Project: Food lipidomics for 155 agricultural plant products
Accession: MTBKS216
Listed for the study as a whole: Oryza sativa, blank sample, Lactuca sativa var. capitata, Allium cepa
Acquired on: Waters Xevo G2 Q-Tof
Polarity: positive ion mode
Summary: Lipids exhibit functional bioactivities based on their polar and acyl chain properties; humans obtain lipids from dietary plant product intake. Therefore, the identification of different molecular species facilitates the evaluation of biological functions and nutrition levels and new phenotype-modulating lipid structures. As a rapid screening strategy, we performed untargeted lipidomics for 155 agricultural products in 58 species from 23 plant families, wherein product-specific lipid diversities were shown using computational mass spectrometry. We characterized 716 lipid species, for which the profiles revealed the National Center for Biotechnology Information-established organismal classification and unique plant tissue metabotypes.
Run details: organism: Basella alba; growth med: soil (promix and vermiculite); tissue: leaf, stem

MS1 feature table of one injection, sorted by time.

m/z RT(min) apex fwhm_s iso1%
338.340 7.26 5.9e2 3 -
699.654 7.26 5.2e2 4 -
895.534 7.26 5.2e2 6 -
129.104 7.26 4.6e2 3 -
901.533 7.26 4.0e2 2 -
930.769 7.26 3.8e2 2 -
427.388 7.27 5.5e2 4 -
853.709 7.27 5.1e2 5 -
884.699 7.27 4.6e2 3 -
756.549 7.27 4.6e2 8 -
987.810 7.27 3.9e2 4 -
703.619 7.27 3.7e2 3 -
749.663 7.27 3.5e2 2 -
903.720 7.27 3.5e2 6 -
782.566 7.27 8.1e2 4 -
738.698 7.27 8.1e2 3 -
700.671 7.27 4.6e2 4 -
887.734 7.28 1.3e3 3 -
894.537 7.28 9.5e2 6 -
736.673 7.28 8.6e2 3 -
1106.882 7.28 8.4e2 6 -
916.786 7.28 5.7e2 3 -
171.149 7.28 5.4e2 3 -
1442.995 7.28 5.3e2 7 -
740.682 7.28 3.5e2 4 -
842.691 7.28 3.3e2 6 -
887.724 7.28 1.6e3 8 -
784.580 7.28 1.1e3 11 -
409.377 7.28 1.0e3 3 -
737.680 7.28 6.7e2 3 -
894.553 7.28 6.6e2 4 -
653.400 7.28 6.0e2 3 -
915.798 7.28 5.9e2 5 -
889.746 7.28 3.8e2 4 -
785.570 7.28 3.6e2 4 -
908.708 7.28 3.1e2 5 -
1062.839 7.30 9.5e2 3 -
151.127 7.30 5.6e2 8 -
983.302 7.30 4.5e2 4 -
715.508 7.30 3.8e2 5 -
752.660 7.30 3.1e2 3 -
982.270 7.31 1.1e3 3 71
862.617 7.32 9.5e2 4 62
916.039 7.32 7.6e2 6 109
1453.008 7.32 5.8e2 6 -
425.381 7.32 5.5e2 3 -
155.119 7.32 5.3e2 4 -
787.608 7.32 4.1e2 4 -
392.289 7.33 5.8e2 6 -
1473.948 7.33 4.9e2 2 -
207.158 7.33 4.6e2 3 -
710.467 7.33 4.3e2 6 -
167.037 7.33 4.0e2 4 -
125.110 7.33 3.6e2 10 -
1079.922 7.33 3.5e2 2 -
873.681 7.33 8.6e2 3 -
1469.971 7.33 7.2e2 2 -
596.482 7.33 6.6e2 6 -
534.413 7.33 5.3e2 3 -
866.703 7.33 5.2e2 1 -
785.584 7.33 4.9e2 5 -
493.497 7.33 4.6e2 3 -
1471.968 7.33 3.3e2 7 -
170.129 7.33 1.3e3 28 -
1470.040 7.33 1.0e3 2 -
712.486 7.33 9.2e2 7 -
766.720 7.33 8.6e2 3 -
929.754 7.33 5.8e2 2 -
139.122 7.33 5.4e2 5 -
925.762 7.33 5.4e2 3 -
125.107 7.33 4.5e2 26 -
841.716 7.33 4.2e2 1 -
129.103 7.33 3.6e2 2 -
895.526 7.33 3.5e2 4 -
980.275 7.34 1.2e3 5 83
758.566 7.34 9.9e2 16 -
1080.918 7.34 6.1e2 3 -
903.769 7.34 5.8e2 8 -
1451.960 7.34 4.1e2 2 -
1443.011 7.34 4.1e2 2 -
917.785 7.34 1.1e3 2 -
1080.895 7.34 4.6e2 5 64
716.516 7.35 5.6e2 1 -
835.756 7.35 5.3e2 2 62
450.362 7.35 5.2e2 3 -
1054.868 7.35 4.6e2 2 -
1473.977 7.35 3.7e2 4 -
912.738 7.35 1.1e3 4 -
888.736 7.35 8.7e2 1 -
786.591 7.35 7.9e2 3 -
878.785 7.35 7.1e2 4 -
981.246 7.35 6.0e2 2 -
425.376 7.35 4.8e2 2 -
1004.850 7.35 4.6e2 3 -
521.518 7.35 4.4e2 3 -
896.679 7.35 3.8e2 2 -
698.636 7.35 3.3e2 1 -
914.758 7.36 1.4e3 3 -
190.958 7.36 7.6e2 7 -
868.713 7.36 6.2e2 2 -
890.040 7.36 4.8e2 2 -
873.730 7.36 4.1e2 2 -
575.499 7.36 3.8e2 2 -
553.436 7.36 3.6e2 2 -
1003.855 7.36 3.5e2 2 -
673.481 7.36 3.1e2 7 -
1017.781 7.36 9.8e2 4 73
894.554 7.36 8.1e2 2 84
1464.958 7.36 6.3e2 4 -
874.700 7.36 5.8e2 5 -
301.221 7.36 5.7e2 7 -
409.378 7.36 5.5e2 4 -
868.666 7.36 3.5e2 2 -
907.522 7.36 3.1e2 5 -
893.523 7.37 1.2e3 2 -
924.731 7.37 9.0e2 6 -
1017.803 7.37 6.9e2 2 -
1055.872 7.37 5.5e2 3 -
695.468 7.37 5.2e2 2 -
784.560 7.37 5.0e2 5 -
1450.980 7.37 3.5e2 2 -
111.093 7.37 1.0e3 26 -
691.509 7.37 5.9e2 1 -
1452.006 7.37 5.4e2 8 69
761.568 7.38 5.1e2 7 -
695.458 7.38 4.2e2 16 -
129.105 7.38 4.1e2 8 -
498.520 7.39 8.2e2 3 -
871.694 7.39 6.3e2 14 -
759.575 7.39 4.0e2 5 -
759.566 7.39 6.4e2 9 -
888.762 7.39 5.7e2 5 -
903.779 7.40 1.1e3 4 -
170.127 7.40 9.1e2 3 -
747.600 7.40 8.8e2 10 -
756.545 7.40 8.4e2 5 -
922.315 7.40 7.7e2 4 -
171.150 7.40 5.4e2 12 -
714.521 7.40 5.2e2 6 -
1474.991 7.40 5.1e2 5 -
616.574 7.40 5.0e2 5 -
207.161 7.40 3.6e2 32 -
1464.986 7.40 3.5e2 8 -
712.500 7.42 7.2e2 5 -
760.593 7.42 6.0e2 5 -
1133.878 7.42 5.8e2 7 -
114.093 7.42 5.1e2 13 -
1041.853 7.42 4.7e2 2 -
1024.820 7.42 4.5e2 8 -
536.324 7.42 3.1e2 8 -
920.317 7.43 1.1e3 6 -
1468.012 7.43 8.7e2 13 -
1040.883 7.43 8.1e2 8 -
1043.812 7.43 6.7e2 4 -
1132.891 7.43 6.0e2 6 -
1080.897 7.43 4.8e2 10 -
956.815 7.43 3.3e2 8 -
715.510 7.43 3.2e2 6 -
908.744 7.43 3.2e2 14 -
818.716 7.44 8.2e2 8 -
873.663 7.44 6.9e2 11 -
710.460 7.44 4.9e2 6 -
169.135 7.46 1.5e3 35 -
915.782 7.46 1.5e3 10 -
893.529 7.46 1.5e3 8 -
906.759 7.46 7.9e2 6 -
1022.836 7.46 4.3e2 5 -
876.613 7.48 1.7e3 6 -
872.709 7.48 1.6e3 8 -
912.730 7.48 9.8e2 7 -
786.597 7.48 8.0e2 8 -
142.122 7.48 3.8e2 9 -
671.467 7.48 3.4e2 13 -
199.174 7.48 3.4e2 8 -
779.699 7.48 3.2e2 7 -
1469.986 7.50 1.0e3 3 -
714.485 7.50 7.1e2 7 -
886.714 7.50 5.4e2 8 -
812.762 7.50 5.0e2 8 -
155.120 7.50 4.1e2 14 -
1453.990 7.50 3.8e2 7 -
149.025 7.52 1.0e3 26 -
1008.830 7.52 1.0e3 13 -
689.490 7.52 6.7e2 5 -
643.345 7.52 4.4e2 6 -
1449.986 7.52 3.4e2 10 -
922.791 7.52 3.4e2 9 -
913.744 7.54 6.1e2 14 -
534.425 7.54 6.0e2 11 -
301.214 7.54 5.5e2 6 -
203.180 7.54 5.5e2 7 -
767.708 7.54 5.1e2 9 -
922.752 7.54 5.0e2 11 -
717.509 7.54 3.7e2 8 -
761.540 7.54 3.2e2 8 -
834.712 7.54 3.2e2 10 -
914.751 7.55 1.6e3 9 -
534.418 7.55 7.5e2 10 -
579.404 7.55 5.4e2 5 -
783.651 7.55 5.0e2 5 -
